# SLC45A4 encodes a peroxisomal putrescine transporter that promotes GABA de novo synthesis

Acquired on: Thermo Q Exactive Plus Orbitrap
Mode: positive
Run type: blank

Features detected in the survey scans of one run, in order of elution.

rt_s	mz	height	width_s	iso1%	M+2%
266	183.078	3.2e4	3	-	-
266	326.998	1.6e5	105	-	-
267	159.970	4.7e4	34	-	-
267	239.088	4.5e4	54	-	-
267	186.185	3.5e4	5	-	-
267	267.030	3.4e4	4	-	-
267	188.092	3.3e4	4	-	-
267	111.039	3.1e4	2	-	-
267	217.106	1.5e5	16	-	-
267	214.180	7.0e4	73	-	-
267	202.000	6.3e4	169	-	-
267	141.998	4.6e4	23	-	-
267	95.086	4.5e4	3	-	-
267	306.300	4.1e4	8	-	-
267	211.012	4.0e4	16	-	-
267	251.046	3.8e4	2	-	-
267	111.056	3.8e4	7	-	-
267	283.062	3.0e4	3	-	-
267	357.987	3.0e4	3	-	-
267	83.050	4.3e4	5	-	-
267	261.076	4.1e4	12	-	-
267	141.102	3.8e4	14	-	-
267	133.086	3.5e4	4	-	-
267	306.028	3.4e4	3	-	-
268	355.981	3.6e4	3	-	-
268	247.154	3.3e4	9	-	-
268	180.950	3.1e4	4	-	-
268	311.038	6.3e4	100	-	-
268	240.144	4.7e4	10	-	-
268	202.019	4.1e4	8	-	-
268	389.345	4.0e4	2	-	-
269	359.991	4.4e4	5	-	-
269	242.023	3.8e4	3	-	-
269	80.989	3.5e4	6	-	-
269	240.065	4.6e4	3	-	-
269	156.150	3.7e4	3	-	-
270	98.072	4.4e4	19	-	-
270	398.976	4.0e4	6	-	-
270	267.048	1.0e5	99	-	-
270	193.170	3.5e4	2	-	-
270	143.081	3.1e4	3	-	-
270	217.106	1.3e5	2	-	-
270	166.048	1.1e5	10	-	-
270	181.169	4.0e4	16	-	-
270	159.149	4.0e4	12	-	-
270	243.178	3.9e4	6	-	-
271	157.083	4.0e4	1	-	-
271	365.018	4.9e4	18	-	-
271	344.228	4.3e4	9	-	-
271	316.001	3.3e4	6	-	-
271	210.196	3.3e4	3	-	-
271	95.086	3.2e4	3	-	-
272	240.003	1.0e5	95	-	-
272	181.105	3.4e4	5	-	-
272	266.052	4.0e4	5	-	-
272	92.037	6.2e4	393	-	-
272	310.201	3.9e4	7	-	-
272	166.108	3.2e4	3	-	-
273	315.122	1.4e5	139	-	-
273	375.223	5.3e4	4	-	-
273	318.191	5.1e4	83	-	-
273	274.105	3.2e4	2	-	-
273	230.175	4.2e4	5	-	-
273	173.128	3.2e4	4	-	-
274	146.019	3.9e4	9	-	-
274	327.032	3.6e4	5	-	-
274	95.086	3.2e4	4	-	-
274	199.169	8.4e4	90	-	-
274	384.010	5.9e4	38	-	-
275	201.002	5.3e4	4	-	-
275	367.237	4.9e4	120	-	-
275	202.019	3.7e4	3	-	-
275	127.123	3.7e4	6	-	-
275	388.341	1.5e5	144	-	-
275	368.264	5.9e4	98	-	-
275	165.091	4.4e4	14	-	-
275	213.970	3.9e4	6	-	-
275	98.060	3.8e4	10	-	-
275	274.105	3.5e4	2	-	-
275	193.170	3.3e4	3	-	-
275	249.206	3.3e4	3	-	-
276	157.083	3.5e4	2	-	-
276	188.092	3.3e4	5	-	-
276	143.081	3.2e4	2	-	-
276	160.133	3.2e4	2	-	-
276	324.201	4.6e4	74	-	-
276	240.065	3.8e4	7	-	-
276	426.021	3.5e4	5	-	-
276	180.951	3.4e4	5	-	-
276	185.117	4.6e4	21	-	-
276	313.000	3.8e4	9	-	-
276	243.045	3.8e4	9	-	-
276	399.988	3.3e4	3	-	-
276	143.036	3.1e4	2	-	-
277	327.016	5.0e4	82	-	-
277	264.180	5.2e4	89	-	-
277	332.279	4.1e4	28	-	-
277	165.965	4.1e4	15	-	-
277	398.975	3.2e4	6	-	-
277	270.154	4.7e4	9	-	-
277	306.300	3.9e4	13	-	-
277	184.133	3.4e4	12	-	-
278	371.315	1.2e5	104	-	-
278	109.101	3.5e4	2	-	-
278	249.169	3.4e4	3	-	-
278	227.164	3.2e4	3	-	-
278	106.087	1.3e5	118	-	-
278	203.091	4.7e4	82	-	-
278	218.139	4.5e4	21	-	-
278	350.326	4.8e4	13	-	-
278	180.138	3.2e4	6	-	-
279	211.012	4.5e4	7	-	-
279	243.083	3.8e4	5	-	-
279	320.315	3.6e4	4	-	-
279	354.284	9.0e4	70	-	-
279	181.169	3.9e4	7	-	-
279	344.228	4.2e4	11	-	-
279	123.081	3.6e4	2	-	-
279	182.077	3.5e4	3	-	-
279	216.159	3.3e4	3	-	-
280	179.067	4.3e4	7	-	-
280	164.067	4.1e4	2	-	-
280	198.148	3.4e4	7	-	-
280	266.955	4.0e4	18	-	-
280	350.018	4.0e4	32	-	-
280	103.087	3.7e4	2	-	-
280	343.036	3.2e4	2	-	-
280	316.001	3.8e4	6	-	-
280	266.159	3.5e4	12	-	-
281	159.149	3.7e4	4	-	-
281	457.959	3.8e4	3	-	-
281	213.970	3.7e4	2	-	-
281	267.195	3.0e4	5	-	-
281	419.364	4.2e4	15	-	-
282	308.206	3.4e4	3	-	-
282	203.056	3.4e4	2	-	-
282	296.206	5.5e4	145	-	-
282	241.016	5.2e4	77	-	-
282	243.083	3.8e4	10	-	-
282	251.046	3.5e4	5	-	-
282	384.325	5.9e4	77	-	-
282	156.150	4.0e4	4	-	-
282	169.126	3.2e4	2	-	-
283	166.048	1.1e5	9	-	-
283	270.279	6.7e4	83	-	-
283	130.123	3.9e4	2	-	-
283	80.989	3.3e4	3	-	-
283	148.097	3.3e4	1	-	-
283	302.196	4.5e4	30	-	-
283	338.341	4.3e4	16	-	-
283	143.036	3.6e4	4	-	-
283	172.133	8.4e4	78	-	-
283	436.391	7.6e4	55	-	-
283	344.279	7.3e4	77	-	-
283	165.091	4.3e4	42	-	-
283	183.078	3.7e4	3	-	-
283	342.000	3.4e4	2	-	-
283	89.080	3.3e4	4	-	-
284	380.254	7.5e4	133	-	-
284	280.175	4.6e4	31	-	-
284	186.185	3.9e4	5	-	-
284	365.018	3.8e4	7	-	-
284	127.123	3.6e4	6	-	-
284	352.305	6.9e4	89	-	-
284	225.997	3.8e4	2	-	-
284	211.173	3.7e4	11	-	-
284	188.092	3.6e4	13	-	-
284	166.122	3.5e4	2	-	-
285	146.154	8.5e4	30	-	-
285	258.169	4.4e4	55	-	-
285	431.384	4.3e4	5	-	-
285	310.201	4.2e4	9	-	-
285	159.970	4.1e4	20	-	-
285	143.018	4.1e4	6	-	-
285	175.090	4.0e4	7	-	-
285	197.128	3.7e4	11	-	-
285	181.105	3.2e4	2	-	-
285	92.071	8.1e4	66	-	-
285	87.056	3.5e4	18	-	-
285	333.152	9.6e4	143	-	-
285	182.077	3.9e4	3	-	-
285	109.101	3.7e4	9	-	-
285	457.958	3.2e4	2	-	-
286	226.128	4.9e4	8	-	-
286	179.067	4.3e4	16	-	-
286	296.170	3.2e4	5	-	-
286	358.200	4.7e4	26	-	-
286	98.060	3.8e4	6	-	-
286	95.086	3.8e4	2	-	-
287	243.045	4.1e4	6	-	-
287	322.258	4.0e4	7	-	-
287	401.206	3.9e4	9	-	-
287	344.157	7.9e4	106	-	-
287	324.274	7.4e4	109	-	-
287	359.991	3.6e4	2	-	-
287	89.116	5.8e4	17	-	-
287	293.195	5.2e4	80	-	-
287	141.091	4.2e4	2	-	-
287	209.101	4.1e4	6	-	-
288	436.341	3.5e4	9	-	-
